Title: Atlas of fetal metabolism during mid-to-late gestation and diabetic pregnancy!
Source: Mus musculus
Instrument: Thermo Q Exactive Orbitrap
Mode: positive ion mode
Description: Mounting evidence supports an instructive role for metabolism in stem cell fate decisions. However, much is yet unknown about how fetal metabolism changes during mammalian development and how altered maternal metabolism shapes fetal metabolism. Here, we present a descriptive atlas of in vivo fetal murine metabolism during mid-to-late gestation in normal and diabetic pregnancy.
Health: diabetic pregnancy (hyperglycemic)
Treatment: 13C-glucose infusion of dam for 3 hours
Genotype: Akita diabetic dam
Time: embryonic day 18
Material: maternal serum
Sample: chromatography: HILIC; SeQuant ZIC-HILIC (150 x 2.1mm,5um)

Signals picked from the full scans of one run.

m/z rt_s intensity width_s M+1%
198.076 300 2.6e4 28 -
393.175 303 3.9e5 19 34
118.096 303 3.9e5 12 -
676.206 303 2.5e5 44 37
132.062 303 2.1e5 18 -
150.037 303 1.8e5 12 -
159.091 303 1.6e5 34 -
150.010 303 1.2e5 19 -
217.117 303 1.0e5 44 -
174.112 303 9.2e4 65 -
206.094 303 8.8e4 34 -
375.201 303 7.6e4 16 -
820.263 303 7.3e4 15 -
173.128 303 6.4e4 44 -
133.107 303 5.6e4 15 -
351.164 303 4.4e4 15 -
214.126 303 4.2e4 74 -
263.159 303 4.1e4 12 -
336.191 303 3.8e4 25 -
144.080 306 2.6e5 31 -
192.096 306 1.7e5 41 -
205.064 306 1.5e5 28 -
170.059 306 1.3e5 31 -
205.019 306 1.2e5 25 -
136.042 306 1.1e5 28 -
205.086 306 1.0e5 34 -
278.170 306 7.4e4 15 -
443.227 306 5.1e4 19 -
497.132 306 5.0e4 34 -
308.159 306 4.8e4 16 -
130.064 306 4.4e4 49 -
143.072 306 4.1e4 28 -
310.175 306 3.9e4 47 -
98.097 306 3.1e4 15 -
218.113 309 1.8e5 34 -
172.060 309 1.3e5 44 -
336.175 309 5.7e4 28 -
212.082 309 5.4e4 71 -
296.126 309 5.3e4 12 -
231.169 309 3.8e4 31 -
338.085 309 3.6e4 18 -
162.054 309 3.5e4 15 -
245.160 309 3.3e4 19 -
189.058 309 2.7e4 31 -
361.145 312 2.3e5 37 -
150.039 312 1.9e5 22 -
132.065 312 1.8e5 34 -
129.066 312 1.6e5 34 -
212.103 312 8.9e4 49 -
150.066 312 8.9e4 25 -
509.114 312 7.6e4 22 -
353.190 312 5.9e4 25 -
138.060 312 5.2e4 25 -
251.196 312 5.0e4 25 -
134.112 312 4.1e4 28 -
427.122 312 3.5e4 22 -
205.055 312 3.5e4 22 -
191.110 312 3.3e4 46 -
467.248 312 2.7e4 22 -
261.084 315 3.1e5 15 -
114.055 315 1.6e5 34 -
201.041 315 1.2e5 15 -
410.122 315 1.2e5 15 -
428.079 315 8.6e4 15 -
138.072 315 7.7e4 31 -
134.134 315 7.0e4 37 -
135.027 315 6.8e4 34 -
339.094 315 6.3e4 12 -
527.051 315 4.8e4 34 -
543.233 315 4.8e4 12 -
616.227 315 4.3e4 19 -
289.138 315 4.0e4 55 -
639.093 315 4.0e4 24 -
275.123 315 3.7e4 37 -
691.147 315 3.1e4 16 -
206.066 315 2.7e4 31 -
148.060 319 3.1e5 28 -
239.007 319 2.6e5 37 -
371.156 319 2.2e5 34 15
623.122 319 2.2e5 34 20
157.060 319 2.2e5 31 -
279.028 319 2.1e5 30 -
613.171 319 2.0e5 22 36
409.081 319 1.7e5 24 -
159.076 319 1.5e5 31 -
205.081 319 1.4e5 28 -
439.051 319 1.3e5 34 -
184.071 319 1.3e5 31 -
119.070 319 1.2e5 30 -
162.112 319 1.2e5 34 -
532.190 319 1.2e5 12 -
483.118 319 1.1e5 25 -
540.176 319 1.1e5 12 -
301.149 319 1.0e5 28 -
119.016 319 9.6e4 31 -
295.128 319 9.1e4 34 -
501.054 319 9.1e4 37 -
558.132 319 9.0e4 12 -
232.094 319 8.7e4 16 -
82.989 319 8.3e4 18 -
101.060 319 8.2e4 27 -
605.185 319 7.8e4 16 -
336.086 319 7.8e4 12 -
304.174 319 7.7e4 34 -
838.200 319 7.1e4 46 44
509.040 319 6.5e4 37 -
612.174 319 6.4e4 16 -
347.120 319 6.4e4 16 -
138.097 319 6.3e4 25 -
207.103 319 6.3e4 25 -
134.158 319 6.1e4 37 -
232.117 319 5.4e4 31 -
246.109 319 5.1e4 12 -
444.136 319 4.9e4 30 -
642.150 319 4.4e4 24 -
244.117 319 4.4e4 74 -
382.091 319 4.2e4 27 -
212.052 319 4.2e4 37 -
447.037 319 4.1e4 27 -
257.149 319 3.4e4 49 -
130.061 319 3.4e4 31 -
257.112 319 3.1e4 27 -
654.328 319 2.6e4 80 -
200.122 319 2.5e4 25 -
166.143 319 2.3e4 22 -
434.120 322 3.4e5 46 18
213.122 322 3.4e5 80 -
261.143 322 3.2e5 33 14
194.048 322 1.9e5 27 -
645.103 322 1.9e5 37 18
201.081 322 1.8e5 21 -
72.081 322 1.7e5 15 -
631.107 322 1.6e5 34 -
244.092 322 1.5e5 30 -
199.063 322 1.2e5 33 -
201.086 322 1.0e5 27 -
146.027 322 9.6e4 61 -
208.059 322 9.2e4 28 -
201.060 322 7.6e4 27 -
412.138 322 7.5e4 18 -
165.031 322 7.3e4 27 -
653.089 322 5.8e4 30 -
408.085 322 4.8e4 21 -
307.112 322 3.9e4 21 -
483.044 322 3.9e4 18 -
102.091 322 3.8e4 112 -
212.111 322 3.6e4 27 -
450.094 322 3.4e4 34 -
174.076 322 3.1e4 30 -
782.566 322 2.9e4 25 -
512.144 322 2.7e4 21 -
236.148 322 2.2e4 19 -
816.218 325 2.7e5 37 45
147.112 325 1.7e5 40 -
182.102 325 1.2e5 24 -
200.975 325 1.2e5 34 -
306.165 325 9.8e4 21 -
166.107 325 7.1e4 37 -
322.051 325 5.6e4 24 -
430.067 325 5.5e4 34 -
461.187 325 5.1e4 27 -
634.163 325 4.6e4 34 -
661.077 325 4.3e4 27 -
512.163 325 4.2e4 24 -
244.074 325 4.2e4 24 -
179.063 325 3.6e4 103 -
359.183 325 3.3e4 27 -
204.086 328 2.3e5 34 -
282.118 328 2.2e5 30 -
212.127 328 1.8e5 37 -
158.044 328 1.8e5 27 -
529.217 328 1.2e5 21 -
130.159 328 1.2e5 40 -
212.011 328 1.1e5 37 -
318.190 328 1.0e5 21 -
317.979 328 6.6e4 18 -
104.082 328 5.7e4 31 -
104.042 328 4.6e4 27 -
170.033 328 4.2e4 27 -
276.154 328 3.6e4 12 -
212.136 328 3.5e4 34 -
263.123 328 3.5e4 40 -
318.165 328 3.4e4 15 -
228.195 328 2.8e4 27 -
238.128 328 2.6e4 21 -
292.149 331 3.9e5 21 20
160.096 331 3.6e5 43 -
222.096 331 3.1e5 34 10
396.107 331 2.5e5 24 14
431.063 331 2.2e5 34 13
518.174 331 2.1e5 21 19
124.087 331 1.9e5 49 -
212.060 331 1.6e5 30 -
185.164 331 1.4e5 37 -
445.059 331 1.3e5 46 -
212.084 331 1.2e5 37 -
198.123 331 1.0e5 34 -
201.125 331 9.6e4 21 -
212.086 331 9.3e4 40 -
259.053 331 8.9e4 27 -
278.122 331 8.4e4 27 -
159.112 331 6.4e4 34 -
234.133 331 6.2e4 43 -
264.154 331 5.3e4 15 -
217.154 331 5.0e4 40 -
189.131 331 4.1e4 27 -
630.110 331 3.9e4 30 -
104.099 331 3.7e4 34 -
217.081 331 3.3e4 43 -
183.041 331 3.2e4 21 -
500.294 331 2.8e4 15 -
246.133 331 2.3e4 31 -
616.174 334 4.0e5 100 43
733.252 334 2.3e5 31 48
118.083 334 2.1e5 15 -
422.103 334 2.1e5 21 -
526.160 334 2.1e5 21 19
356.216 334 1.9e5 24 21
164.073 334 1.6e5 21 -
339.175 334 1.4e5 24 -
130.069 334 1.3e5 15 -
304.149 334 1.2e5 24 -
130.125 334 8.2e4 27 -
538.160 334 7.3e4 18 -
525.163 334 7.0e4 18 -
552.156 334 6.8e4 21 -
245.076 334 6.8e4 27 -
408.106 334 6.3e4 24 -
318.278 334 6.1e4 18 -
282.153 334 5.8e4 18 -
351.174 334 5.7e4 18 -
168.065 334 5.6e4 43 -
130.104 334 5.3e4 15 -
147.047 334 5.2e4 24 -
421.106 334 4.8e4 21 -
315.078 334 4.4e4 37 -
188.102 334 4.2e4 74 -
131.083 334 3.9e4 15 -
656.145 334 3.8e4 52 -
604.136 334 3.5e4 15 -
238.073 334 2.7e4 12 -
341.172 337 2.7e5 24 21
84.081 337 1.1e5 24 -
352.169 337 1.1e5 18 -
249.107 337 9.0e4 24 -
272.088 337 7.7e4 12 -
176.128 337 4.7e4 65 -
368.216 337 4.3e4 18 -
177.086 337 4.3e4 21 -
667.084 337 3.7e4 15 -
461.033 337 3.1e4 37 -
212.078 337 2.6e4 12 -
330.194 337 2.5e4 12 -
194.102 340 1.4e5 27 -
212.129 340 1.4e5 28 -
240.108 340 1.4e5 25 -
130.071 340 9.8e4 24 -
201.023 340 8.0e4 27 -
235.091 340 6.2e4 21 -
167.091 340 5.7e4 31 -
155.010 340 5.6e4 25 -
923.461 340 5.5e4 37 -
170.116 340 5.5e4 30 -
318.073 340 5.4e4 18 -
162.021 340 5.1e4 94 -
171.089 340 4.7e4 37 -
373.135 340 4.0e4 21 -
170.069 340 3.7e4 34 -
104.083 340 3.6e4 19 -
104.060 340 3.3e4 24 -
215.138 340 2.7e4 34 -
247.128 340 2.7e4 18 -
197.053 340 2.3e4 27 -
482.153 343 9.1e4 34 -
301.010 343 5.0e4 49 -
276.125 343 4.0e4 28 -
831.216 343 3.5e4 25 -
272.133 343 2.8e4 22 -
145.097 343 2.6e4 24 -
117.068 346 2.7e5 9 -
116.052 346 1.9e5 19 -
173.091 346 1.9e5 46 -
290.133 346 1.3e5 16 -
337.159 346 1.2e5 22 22
923.573 346 5.6e4 31 -
270.073 346 5.5e4 16 -
212.073 346 4.0e4 37 -
245.148 349 1.1e5 22 -
394.091 349 6.6e4 13 -
420.087 349 6.3e4 13 -
245.015 349 6.1e4 40 -
231.169 349 5.1e4 31 -
230.132 349 5.0e4 31 -
320.159 349 4.7e4 13 -
113.108 349 4.2e4 12 -
923.348 349 4.0e4 28 203
90.092 349 3.8e4 44 -
184.060 349 3.4e4 37 -
404.983 349 2.9e4 31 -
161.100 349 2.8e4 34 -
474.161 349 2.4e4 22 -
731.236 352 2.5e5 31 52
120.084 352 2.1e5 12 -
354.201 352 1.2e5 38 -
267.058 352 7.6e4 22 -
350.154 352 5.5e4 19 -
170.117 352 4.2e4 15 -
923.906 352 4.0e4 19 -
344.132 352 3.9e4 44 -
227.138 352 3.1e4 40 -
498.064 352 3.1e4 12 -
498.279 352 3.1e4 31 -
331.159 352 2.5e4 19 -
381.178 352 2.4e4 15 -
245.123 352 2.1e4 19 -
116.076 355 4.0e5 22 -
116.062 355 3.4e5 15 -
90.055 355 3.0e5 12 -
250.139 355 2.6e5 22 16
117.076 355 2.5e5 25 -
116.079 355 2.4e5 22 -
382.124 355 1.1e5 16 -
133.077 355 1.1e5 35 -
262.138 355 9.1e4 22 -
923.797 355 7.7e4 15 -
309.146 355 5.7e4 31 -
214.118 355 5.2e4 28 -
121.087 355 4.1e4 25 -
152.070 355 3.6e4 25 -
288.154 355 2.6e4 19 -
156.101 355 1.9e4 19 -
116.065 358 2.5e5 38 -
219.133 358 1.0e5 41 -
748.226 358 7.5e4 41 57
133.065 358 6.7e4 31 -
873.327 358 5.8e4 47 -
157.097 358 5.4e4 44 -
255.133 358 5.3e4 25 -
244.128 358 4.4e4 28 -
160.034 358 3.7e4 25 -
225.086 358 3.7e4 28 -
115.064 358 3.6e4 25 -
257.073 358 3.3e4 28 -
229.154 361 3.8e5 32 11
147.044 361 1.5e5 22 -
119.049 361 1.1e5 22 -
123.044 361 1.1e5 31 -
211.104 361 9.8e4 28 -
190.143 361 8.2e4 28 -
182.107 361 8.0e4 35 -
182.145 361 7.9e4 35 -
969.028 361 7.7e4 38 -
297.143 361 5.9e4 31 -
182.089 361 4.6e4 32 -
330.168 361 4.2e4 60 -
227.078 361 3.1e4 25 -
174.148 361 2.7e4 28 -
116.175 361 2.6e4 19 -
970.364 364 3.9e5 41 110
90.055 364 3.6e5 22 -
162.087 364 2.4e5 35 16
314.133 364 1.4e5 32 -
968.471 364 1.1e5 41 134
204.062 364 1.0e5 29 -
133.044 364 1.0e5 35 -
968.360 364 9.6e4 35 208
254.122 364 8.4e4 35 -
133.102 364 8.2e4 19 -
968.247 364 8.1e4 28 218
971.587 364 7.7e4 28 92
133.055 364 7.1e4 25 -
972.813 364 5.4e4 29 -
969.916 364 5.3e4 22 -
290.158 364 4.7e4 22 -
445.163 364 4.2e4 38 -
871.625 364 4.0e4 31 -
273.107 364 3.5e4 34 -
115.037 364 3.2e4 28 -
970.142 368 1.9e5 41 232
160.110 368 1.8e5 32 -
250.050 368 1.5e5 81 -
279.100 368 1.1e5 28 -
875.130 368 1.0e5 32 68
182.052 368 8.0e4 25 -
182.016 368 7.9e4 35 -
134.057 368 7.8e4 35 -
873.728 368 6.8e4 48 75
971.366 368 6.6e4 41 86
265.113 368 6.4e4 25 -
797.247 368 5.9e4 35 61
171.016 368 5.6e4 31 -
972.697 368 4.5e4 28 -
122.066 368 4.4e4 32 -
122.045 368 4.1e4 29 -
244.078 368 3.8e4 38 -
180.068 368 3.6e4 28 -
183.078 368 3.2e4 32 -
115.018 368 3.2e4 25 -
166.143 368 2.9e4 45 -
162.157 368 2.5e4 13 -
